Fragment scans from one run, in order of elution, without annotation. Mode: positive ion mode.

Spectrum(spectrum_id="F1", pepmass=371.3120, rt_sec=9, ms2=[(59.063, 100), (88.114, 34), (100.111, 15), (129.052, 29), (241.177, 22), (259.184, 12), (270.156, 12), (282.274, 15), (284.192, 25), (371.311, 96)])

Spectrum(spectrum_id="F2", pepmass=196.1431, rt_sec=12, ms2=[(69.959, 13), (71.938, 11), (73.027, 6), (112.045, 42), (113.946, 100), (137.099, 9), (154.053, 9), (154.091, 49), (154.970, 94), (179.080, 10)])

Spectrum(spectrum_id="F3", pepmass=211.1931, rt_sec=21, ms2=[(80.971, 2), (88.109, 100), (98.980, 18), (102.125, 2), (112.890, 5), (127.054, 6), (149.050, 1), (151.076, 2), (169.054, 2), (169.096, 8)])

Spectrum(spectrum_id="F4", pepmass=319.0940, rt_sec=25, ms2=[(94.931, 1), (136.940, 10), (138.938, 19), (218.943, 5), (220.899, 1), (220.941, 11), (234.918, 1), (236.914, 6), (274.910, 2), (319.094, 100)])

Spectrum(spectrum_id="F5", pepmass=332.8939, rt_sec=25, ms2=[(136.940, 100), (234.918, 85), (332.894, 35)])

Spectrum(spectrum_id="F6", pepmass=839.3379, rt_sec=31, ms2=[(425.135, 40), (453.166, 100), (839.339, 13)])

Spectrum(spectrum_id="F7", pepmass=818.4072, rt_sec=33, ms2=[(119.086, 10), (135.080, 3), (267.124, 2), (281.138, 6), (387.181, 27), (397.202, 2), (404.207, 16), (415.212, 100), (432.238, 51), (818.408, 28)])

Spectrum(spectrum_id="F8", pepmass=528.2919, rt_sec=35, ms2=[(114.093, 20), (119.086, 55), (135.082, 16), (283.175, 15), (327.200, 49), (415.213, 100), (454.162, 18), (468.130, 40), (493.374, 30), (511.380, 13)])

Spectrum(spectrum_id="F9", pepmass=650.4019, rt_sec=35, ms2=[(119.086, 4), (219.174, 53), (236.138, 3), (281.140, 2), (415.208, 20), (432.233, 8), (437.196, 7), (453.150, 2), (454.168, 5), (650.400, 100)])

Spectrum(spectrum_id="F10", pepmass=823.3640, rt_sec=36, ms2=[(409.159, 26), (437.192, 100), (453.166, 4), (823.363, 34)])

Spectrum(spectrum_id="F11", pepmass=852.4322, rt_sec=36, ms2=[(437.191, 100), (438.196, 98)])

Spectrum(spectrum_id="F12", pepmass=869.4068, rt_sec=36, ms2=[(453.165, 49), (454.169, 69), (455.166, 100)])

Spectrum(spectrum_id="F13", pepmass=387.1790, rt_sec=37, ms2=[(105.070, 100), (119.049, 6), (121.064, 23), (133.065, 5), (147.063, 6), (175.015, 34), (231.079, 7), (267.123, 11), (275.064, 8), (331.130, 99)])

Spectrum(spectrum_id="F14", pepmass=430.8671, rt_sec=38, ms2=[(119.084, 11), (120.089, 10), (133.065, 100), (279.121, 24), (280.125, 11), (297.135, 75), (395.298, 23), (414.197, 23), (415.204, 7), (415.224, 8)])

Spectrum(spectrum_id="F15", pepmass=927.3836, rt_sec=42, ms2=[(379.106, 1), (437.192, 1), (453.158, 12), (513.121, 2), (513.178, 100), (867.356, 30), (927.378, 56)])

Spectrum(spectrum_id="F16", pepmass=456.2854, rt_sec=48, ms2=[(59.064, 5), (88.113, 40), (133.085, 3), (305.244, 3), (375.326, 8), (385.310, 11), (403.323, 23), (421.331, 29), (439.340, 30), (456.281, 100)])

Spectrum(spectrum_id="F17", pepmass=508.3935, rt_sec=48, ms2=[(223.169, 21), (249.182, 19), (339.254, 10), (377.270, 12), (437.345, 17), (452.169, 12), (455.352, 29), (473.362, 100), (491.190, 10), (491.375, 54)])

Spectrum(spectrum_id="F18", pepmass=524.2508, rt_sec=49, ms2=[(175.017, 2), (331.130, 12), (339.038, 2), (377.090, 6), (387.195, 7), (395.102, 18), (433.157, 8), (451.164, 100), (507.226, 8), (524.255, 19)])

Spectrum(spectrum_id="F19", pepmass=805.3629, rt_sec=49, ms2=[(391.171, 11), (437.193, 100), (805.368, 31)])

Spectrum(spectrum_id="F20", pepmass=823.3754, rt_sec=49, ms2=[(407.185, 5), (408.183, 6), (409.173, 31), (437.194, 100), (438.194, 7), (439.201, 7), (453.164, 9), (454.167, 5), (455.163, 6), (823.372, 88)])

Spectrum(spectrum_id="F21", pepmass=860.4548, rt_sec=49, ms2=[(119.085, 6), (133.101, 4), (281.141, 4), (295.159, 4), (415.214, 17), (429.226, 100), (432.242, 10), (446.255, 52), (453.170, 3), (860.458, 21)])

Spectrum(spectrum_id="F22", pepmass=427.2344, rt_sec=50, ms2=[(59.064, 21), (119.084, 3), (284.179, 4), (363.330, 4), (391.338, 5), (409.303, 1), (409.325, 4), (410.309, 4), (410.326, 6), (427.234, 100)])

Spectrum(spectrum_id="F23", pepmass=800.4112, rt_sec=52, ms2=[(119.085, 12), (281.139, 7), (313.119, 13), (369.183, 54), (386.211, 33), (397.196, 4), (399.195, 4), (415.212, 100), (432.238, 33), (800.413, 28)])

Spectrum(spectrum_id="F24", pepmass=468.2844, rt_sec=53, ms2=[(100.113, 33), (184.074, 100), (239.147, 15), (387.193, 16), (395.098, 22), (415.318, 16), (433.337, 19), (450.367, 15), (451.164, 64), (451.351, 31)])

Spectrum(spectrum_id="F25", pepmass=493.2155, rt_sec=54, ms2=[(97.077, 13), (331.131, 28), (377.088, 17), (387.193, 18), (395.097, 38), (433.152, 20), (451.164, 73), (457.250, 13), (476.293, 11), (493.211, 100)])

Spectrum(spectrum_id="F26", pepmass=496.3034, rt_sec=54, ms2=[(83.087, 2), (100.114, 20), (119.087, 3), (263.128, 3), (283.176, 1), (397.201, 6), (437.194, 1), (438.193, 1), (479.358, 1), (496.306, 100)])

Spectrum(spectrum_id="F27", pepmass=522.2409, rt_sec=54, ms2=[(260.992, 5), (337.025, 11), (393.087, 39), (437.194, 1), (449.150, 100), (466.179, 2), (505.217, 10), (522.237, 19)])

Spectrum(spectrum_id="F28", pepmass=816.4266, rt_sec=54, ms2=[(119.087, 11), (133.065, 10), (251.129, 53), (281.136, 10), (385.199, 42), (402.228, 30), (415.211, 100), (432.235, 33), (439.251, 13), (474.286, 17)])

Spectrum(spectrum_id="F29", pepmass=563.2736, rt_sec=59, ms2=[(59.064, 7), (317.175, 3), (481.171, 3), (485.307, 3), (503.230, 2), (503.304, 19), (505.313, 2), (519.145, 3), (527.297, 3), (563.269, 100)])

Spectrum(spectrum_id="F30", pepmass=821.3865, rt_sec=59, ms2=[(407.123, 2), (407.182, 100), (423.155, 5), (437.191, 89), (438.204, 3), (453.169, 25), (479.234, 18), (509.257, 4), (699.163, 2), (821.386, 49)])

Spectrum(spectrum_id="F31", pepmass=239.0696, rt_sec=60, ms2=[(84.082, 26), (127.048, 61), (128.033, 19), (155.043, 25), (155.048, 27), (163.073, 66), (169.098, 29), (170.081, 39), (197.095, 100), (197.139, 27)])

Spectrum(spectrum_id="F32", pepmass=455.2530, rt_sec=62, ms2=[(59.063, 30), (143.119, 2), (337.200, 3), (395.141, 4), (414.258, 1), (419.348, 1), (420.321, 2), (437.341, 2), (438.324, 2), (455.253, 100)])

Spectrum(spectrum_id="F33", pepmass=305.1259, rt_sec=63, ms2=[(164.154, 1), (170.104, 1), (179.044, 3), (305.130, 100)])

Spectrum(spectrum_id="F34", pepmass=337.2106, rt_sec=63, ms2=[(59.064, 28), (119.085, 4), (133.066, 20), (159.117, 5), (187.116, 7), (216.949, 5), (236.141, 5), (238.151, 5), (295.216, 4), (337.211, 100)])

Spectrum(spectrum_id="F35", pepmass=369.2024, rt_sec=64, ms2=[(60.083, 3), (88.113, 2), (102.128, 100), (103.131, 52), (119.084, 3), (133.064, 3), (267.168, 2), (268.172, 3), (313.120, 5), (351.283, 2)])

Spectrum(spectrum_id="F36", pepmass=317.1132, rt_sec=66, ms2=[(97.100, 6), (196.916, 7), (234.121, 5), (236.250, 6), (246.231, 23), (256.963, 39), (264.244, 10), (282.252, 100), (300.262, 42), (317.113, 83)])

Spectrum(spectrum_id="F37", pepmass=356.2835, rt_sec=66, ms2=[(88.113, 94), (89.116, 46), (90.121, 9), (129.068, 13), (227.047, 46), (283.107, 84), (339.169, 86), (339.226, 14), (339.253, 10), (356.278, 100)])

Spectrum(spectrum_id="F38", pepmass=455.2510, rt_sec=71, ms2=[(59.063, 47), (119.086, 5), (133.064, 1), (377.335, 2), (391.363, 2), (395.346, 4), (401.341, 4), (419.353, 5), (437.334, 1), (455.249, 100)])

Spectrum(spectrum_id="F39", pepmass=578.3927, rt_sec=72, ms2=[(104.108, 2), (184.073, 16), (451.167, 2), (502.328, 6), (520.339, 100), (561.277, 1), (578.391, 17)])

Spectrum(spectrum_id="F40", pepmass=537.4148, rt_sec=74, ms2=[(390.351, 7), (447.362, 6), (483.380, 6), (484.392, 7), (501.391, 24), (502.400, 38), (519.404, 42), (520.231, 6), (520.405, 20), (537.416, 100)])

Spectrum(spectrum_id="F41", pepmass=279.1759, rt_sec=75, ms2=[(98.976, 63), (121.028, 4), (149.023, 100), (158.996, 39), (159.033, 36), (201.045, 26), (205.087, 10), (219.019, 5), (219.054, 13), (219.091, 9)])

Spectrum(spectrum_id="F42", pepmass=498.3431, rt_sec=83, ms2=[(100.113, 2), (133.086, 2), (184.073, 34), (185.076, 17), (186.077, 13), (327.200, 8), (445.368, 1), (480.339, 5), (481.373, 7), (498.345, 100)])

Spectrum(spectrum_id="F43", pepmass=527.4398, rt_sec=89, ms2=[(59.063, 21), (104.109, 1), (184.074, 2), (312.131, 1), (478.330, 1), (492.363, 1), (497.777, 1), (510.315, 3), (510.392, 2), (527.440, 100)])

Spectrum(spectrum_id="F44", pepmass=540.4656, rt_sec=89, ms2=[(392.359, 12), (437.204, 28), (468.392, 8), (469.398, 7), (487.413, 8), (496.343, 9), (504.414, 36), (505.423, 22), (522.424, 100), (523.428, 12)])

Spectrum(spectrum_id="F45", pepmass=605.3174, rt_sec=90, ms2=[(59.064, 7), (184.074, 7), (529.356, 5), (546.357, 8), (547.359, 77), (605.320, 100)])

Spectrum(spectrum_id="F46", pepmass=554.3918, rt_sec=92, ms2=[(104.108, 2), (184.073, 14), (478.329, 7), (496.339, 100), (554.392, 14)])

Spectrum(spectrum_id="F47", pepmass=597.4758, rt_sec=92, ms2=[(59.062, 7), (104.106, 4), (184.072, 12), (478.327, 6), (496.339, 100), (497.343, 11), (498.348, 19), (518.338, 4), (535.289, 5), (597.472, 58)])

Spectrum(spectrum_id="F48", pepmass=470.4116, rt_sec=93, ms2=[(283.175, 9), (284.177, 17), (285.179, 20), (292.235, 18), (368.356, 17), (398.349, 14), (416.360, 90), (434.374, 100), (452.378, 20), (453.361, 22)])

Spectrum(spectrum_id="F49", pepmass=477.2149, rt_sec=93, ms2=[(147.018, 4), (165.032, 16), (183.043, 30), (229.002, 44), (379.110, 19), (432.215, 8), (435.168, 100), (441.377, 7), (459.368, 8), (477.211, 58)])

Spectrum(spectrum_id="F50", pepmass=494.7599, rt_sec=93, ms2=[(100.110, 14), (184.070, 9), (228.999, 26), (229.014, 26), (230.002, 5), (435.174, 42), (441.370, 14), (476.392, 59), (477.208, 100), (477.353, 7)])

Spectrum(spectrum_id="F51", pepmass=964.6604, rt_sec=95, ms2=[(459.247, 5), (496.341, 10), (518.321, 100), (964.656, 26)])

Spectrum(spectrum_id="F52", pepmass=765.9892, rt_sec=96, ms2=[(104.108, 2), (459.249, 23), (518.320, 100), (519.325, 4), (534.303, 1), (765.984, 25)])

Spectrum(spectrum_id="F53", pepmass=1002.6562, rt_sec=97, ms2=[(459.250, 1), (478.329, 1), (496.336, 6), (510.358, 1), (518.320, 8), (534.295, 7), (754.995, 1), (991.669, 15), (992.681, 1), (1002.652, 100)])

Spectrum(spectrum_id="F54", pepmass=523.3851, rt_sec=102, ms2=[(86.098, 4), (104.108, 21), (105.111, 6), (125.000, 6), (184.073, 100), (185.076, 31), (340.293, 6), (446.275, 3), (505.348, 60), (521.691, 4)])

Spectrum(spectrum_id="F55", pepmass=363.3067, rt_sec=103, ms2=[(89.057, 11), (100.112, 7), (133.089, 13), (195.122, 100), (222.122, 6), (242.948, 7), (242.978, 17), (280.137, 16), (280.204, 11), (363.308, 75)])

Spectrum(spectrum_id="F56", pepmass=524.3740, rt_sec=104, ms2=[(86.097, 4), (104.108, 23), (105.111, 9), (125.000, 5), (184.073, 100), (185.077, 48), (186.078, 33), (341.296, 6), (506.351, 72), (522.696, 5)])

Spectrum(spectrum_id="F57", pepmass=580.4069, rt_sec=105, ms2=[(104.108, 2), (184.073, 10), (504.343, 6), (522.355, 100), (580.409, 16)])

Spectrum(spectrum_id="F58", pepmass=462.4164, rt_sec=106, ms2=[(100.113, 26), (281.178, 3), (282.179, 4), (341.018, 4), (363.308, 4), (429.082, 3), (445.195, 4), (445.218, 3), (445.326, 3), (462.415, 100)])

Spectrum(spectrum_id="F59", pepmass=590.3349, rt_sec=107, ms2=[(100.113, 6), (165.031, 2), (183.042, 7), (184.075, 2), (229.002, 23), (379.106, 7), (435.169, 100), (491.230, 37), (510.440, 2), (590.335, 80)])

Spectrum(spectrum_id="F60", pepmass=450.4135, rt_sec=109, ms2=[(88.113, 59), (397.297, 4), (404.357, 3), (414.326, 3), (415.319, 7), (432.362, 8), (433.150, 30), (433.210, 3), (433.338, 7), (450.417, 100)])

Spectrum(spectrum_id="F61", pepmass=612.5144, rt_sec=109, ms2=[(165.130, 2), (279.227, 3), (349.345, 2), (523.451, 2), (541.461, 4), (559.466, 13), (577.479, 100), (595.267, 4), (595.485, 14), (612.514, 21)])

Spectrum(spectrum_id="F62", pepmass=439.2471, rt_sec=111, ms2=[(133.064, 4), (135.081, 8), (159.117, 3), (161.132, 4), (207.103, 6), (263.129, 8), (305.176, 3), (319.194, 100), (379.218, 13), (439.247, 94)])

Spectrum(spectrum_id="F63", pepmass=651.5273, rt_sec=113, ms2=[(59.063, 10), (184.075, 2), (511.353, 1), (591.292, 1), (591.342, 1), (595.246, 3), (595.269, 2), (633.497, 1), (634.313, 2), (651.530, 100)])

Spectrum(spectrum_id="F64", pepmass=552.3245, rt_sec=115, ms2=[(88.113, 28), (119.083, 5), (235.142, 5), (237.163, 5), (437.174, 6), (451.174, 6), (493.242, 5), (535.291, 5), (535.382, 6), (552.319, 100)])

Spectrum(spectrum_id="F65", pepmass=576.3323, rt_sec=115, ms2=[(119.086, 20), (133.065, 4), (235.149, 3), (263.127, 7), (307.117, 3), (397.196, 7), (411.180, 4), (531.270, 65), (558.462, 3), (576.329, 100)])

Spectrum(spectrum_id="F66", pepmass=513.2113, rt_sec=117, ms2=[(104.108, 6), (184.073, 15), (185.076, 9), (186.076, 10), (457.152, 100), (460.387, 4), (478.397, 4), (495.352, 15), (496.405, 4), (513.213, 48)])

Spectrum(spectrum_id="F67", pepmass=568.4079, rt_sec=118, ms2=[(104.108, 2), (184.073, 10), (492.343, 7), (510.355, 100), (568.410, 15)])

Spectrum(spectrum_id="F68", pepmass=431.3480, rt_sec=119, ms2=[(135.082, 3), (171.116, 4), (305.240, 5), (315.225, 3), (371.239, 5), (395.330, 4), (395.352, 4), (403.361, 20), (413.345, 45), (431.345, 100)])

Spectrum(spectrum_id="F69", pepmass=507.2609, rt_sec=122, ms2=[(147.021, 6), (148.025, 2), (321.028, 19), (322.033, 17), (336.180, 4), (377.091, 30), (378.095, 69), (433.154, 19), (434.157, 65), (490.219, 100)])

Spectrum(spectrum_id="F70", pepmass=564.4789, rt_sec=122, ms2=[(100.114, 11), (283.189, 7), (339.252, 7), (340.250, 9), (493.403, 5), (504.265, 6), (529.423, 25), (547.264, 7), (547.436, 12), (564.479, 100)])

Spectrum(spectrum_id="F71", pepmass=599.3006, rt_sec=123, ms2=[(69.047, 13), (111.092, 11), (119.085, 24), (219.175, 85), (397.194, 11), (470.229, 37), (512.367, 11), (526.301, 15), (531.274, 100), (539.340, 14)])

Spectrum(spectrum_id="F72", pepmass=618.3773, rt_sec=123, ms2=[(88.076, 1), (88.114, 59), (119.086, 3), (133.065, 1), (263.128, 1), (397.201, 2), (411.181, 1), (531.273, 12), (616.409, 2), (618.374, 100)])

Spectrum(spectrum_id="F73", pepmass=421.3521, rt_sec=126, ms2=[(88.114, 4), (89.061, 17), (133.091, 22), (239.151, 100), (257.003, 6), (314.007, 6), (326.044, 7), (361.210, 8), (361.235, 15), (421.347, 87)])

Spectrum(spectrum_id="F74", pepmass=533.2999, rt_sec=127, ms2=[(119.086, 100), (120.089, 59), (121.092, 9), (133.064, 18), (134.067, 10), (398.207, 10), (399.206, 13), (413.186, 16), (474.266, 12), (488.233, 8)])

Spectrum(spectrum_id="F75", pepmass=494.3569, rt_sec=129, ms2=[(272.209, 5), (322.032, 4), (336.178, 4), (378.101, 9), (433.155, 6), (434.158, 22), (441.373, 9), (459.379, 7), (477.395, 21), (494.362, 100)])

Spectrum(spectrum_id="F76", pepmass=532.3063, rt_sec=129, ms2=[(119.086, 100), (120.089, 39), (133.065, 19), (134.068, 7), (263.128, 7), (307.115, 7), (398.203, 18), (412.183, 16), (473.262, 13), (487.240, 7)])

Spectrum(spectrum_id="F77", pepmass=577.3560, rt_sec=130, ms2=[(119.086, 32), (120.090, 11), (133.065, 8), (263.128, 10), (264.131, 7), (397.202, 5), (398.204, 14), (412.182, 6), (531.271, 8), (532.278, 100)])

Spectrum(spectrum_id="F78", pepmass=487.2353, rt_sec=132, ms2=[(151.051, 4), (217.099, 10), (235.110, 22), (281.071, 20), (341.296, 1), (430.091, 5), (434.371, 3), (443.323, 3), (446.126, 3), (487.236, 100)])

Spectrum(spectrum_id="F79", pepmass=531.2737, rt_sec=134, ms2=[(119.086, 42), (133.065, 8), (235.150, 2), (243.102, 2), (263.127, 5), (307.118, 4), (397.201, 9), (411.180, 6), (472.307, 4), (531.274, 100)])

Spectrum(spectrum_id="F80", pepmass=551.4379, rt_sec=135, ms2=[(59.064, 3), (119.086, 9), (120.089, 4), (184.074, 5), (237.162, 3), (295.195, 78), (414.198, 3), (533.457, 5), (534.293, 33), (551.437, 100)])

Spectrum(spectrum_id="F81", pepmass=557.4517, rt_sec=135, ms2=[(119.085, 3), (301.211, 61), (372.235, 2), (421.202, 3), (429.256, 3), (437.213, 4), (497.292, 3), (522.421, 8), (540.433, 7), (557.447, 100)])

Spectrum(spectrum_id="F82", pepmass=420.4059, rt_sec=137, ms2=[(88.112, 100), (171.138, 36), (284.972, 5), (325.035, 5), (337.201, 6), (385.301, 10), (385.350, 8), (403.304, 23), (403.335, 4), (420.402, 75)])

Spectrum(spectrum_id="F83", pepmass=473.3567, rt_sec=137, ms2=[(59.063, 11), (88.116, 1), (158.013, 1), (295.192, 12), (353.157, 2), (353.240, 6), (413.260, 5), (455.353, 2), (473.359, 100)])

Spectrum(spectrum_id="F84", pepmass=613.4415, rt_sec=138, ms2=[(279.231, 6), (392.360, 11), (406.375, 10), (435.345, 6), (436.351, 16), (526.375, 9), (560.473, 53), (578.484, 100), (596.493, 77), (613.439, 18)])

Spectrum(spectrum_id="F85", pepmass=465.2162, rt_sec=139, ms2=[(220.125, 32), (223.146, 16), (225.070, 9), (235.148, 74), (237.163, 10), (251.140, 5), (281.108, 9), (313.132, 8), (331.146, 100), (465.222, 31)])

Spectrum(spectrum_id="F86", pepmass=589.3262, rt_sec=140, ms2=[(59.064, 14), (531.264, 1), (589.326, 100)])

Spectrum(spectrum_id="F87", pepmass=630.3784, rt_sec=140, ms2=[(100.114, 7), (119.086, 10), (133.066, 2), (263.128, 4), (307.118, 2), (397.201, 6), (411.183, 3), (416.259, 1), (531.274, 42), (630.379, 100)])

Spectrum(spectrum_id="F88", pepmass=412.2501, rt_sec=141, ms2=[(83.084, 2), (88.114, 15), (100.112, 100), (212.091, 4), (325.286, 9), (376.341, 8), (377.335, 11), (395.210, 8), (395.343, 10), (412.253, 94)])

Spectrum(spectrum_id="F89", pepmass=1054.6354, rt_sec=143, ms2=[(184.073, 1), (506.357, 2), (524.371, 100), (530.379, 1), (531.383, 1), (546.355, 2), (1054.637, 18)])

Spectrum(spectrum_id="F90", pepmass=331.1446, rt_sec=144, ms2=[(91.055, 10), (92.059, 12), (149.025, 18), (150.028, 14), (205.100, 16), (206.090, 10), (220.125, 97), (235.146, 80), (314.147, 22), (331.146, 100)])

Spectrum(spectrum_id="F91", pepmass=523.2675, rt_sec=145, ms2=[(59.064, 13), (184.076, 8), (327.197, 5), (403.212, 64), (407.398, 4), (451.385, 4), (463.215, 11), (469.408, 5), (505.426, 40), (523.273, 100)])

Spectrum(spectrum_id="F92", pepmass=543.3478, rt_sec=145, ms2=[(104.107, 7), (321.240, 11), (329.208, 9), (330.213, 7), (472.427, 4), (490.437, 4), (506.365, 10), (508.448, 7), (526.452, 6), (543.343, 100)])

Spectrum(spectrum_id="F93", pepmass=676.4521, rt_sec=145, ms2=[(184.073, 21), (616.177, 11), (618.477, 1), (640.458, 1), (676.454, 100)])

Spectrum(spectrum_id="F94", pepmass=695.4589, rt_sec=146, ms2=[(59.063, 12), (100.113, 51), (101.118, 11), (184.071, 6), (554.337, 31), (580.538, 62), (596.494, 5), (635.413, 10), (635.451, 61), (695.461, 100)])

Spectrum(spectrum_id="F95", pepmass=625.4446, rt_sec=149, ms2=[(59.063, 7), (343.203, 1), (503.238, 1), (524.367, 4), (565.343, 1), (565.371, 1), (565.416, 2), (590.438, 1), (608.494, 1), (625.440, 100)])

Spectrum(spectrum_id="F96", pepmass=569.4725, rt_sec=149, ms2=[(289.236, 20), (391.392, 9), (482.306, 19), (506.416, 13), (516.441, 38), (533.444, 24), (534.457, 58), (551.410, 37), (551.468, 100), (552.465, 18)])

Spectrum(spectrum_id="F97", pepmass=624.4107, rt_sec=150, ms2=[(59.063, 19), (561.484, 6), (562.327, 6), (564.344, 10), (571.466, 6), (589.438, 12), (589.473, 6), (606.409, 6), (607.492, 12), (624.414, 100)])

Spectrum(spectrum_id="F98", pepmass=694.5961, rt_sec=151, ms2=[(100.113, 12), (577.480, 5), (579.532, 59), (581.249, 2), (634.436, 19), (637.306, 6), (656.275, 3), (677.515, 2), (686.269, 2), (694.596, 100)])

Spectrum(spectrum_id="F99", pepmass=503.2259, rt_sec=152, ms2=[(88.112, 7), (147.022, 15), (223.181, 4), (263.195, 4), (321.025, 10), (321.038, 11), (323.224, 11), (377.094, 100), (383.255, 5), (433.163, 28)])

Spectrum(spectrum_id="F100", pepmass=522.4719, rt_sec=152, ms2=[(88.113, 30), (104.109, 4), (184.074, 15), (379.091, 7), (469.398, 11), (487.416, 6), (504.408, 6), (505.220, 3), (505.416, 10), (522.473, 100)])

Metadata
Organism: Homo sapiens
This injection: method: reversed-phase LC-MS, positive mode, QTOF; material: plasma; treatment: rest; clinical group: healthy control
Project: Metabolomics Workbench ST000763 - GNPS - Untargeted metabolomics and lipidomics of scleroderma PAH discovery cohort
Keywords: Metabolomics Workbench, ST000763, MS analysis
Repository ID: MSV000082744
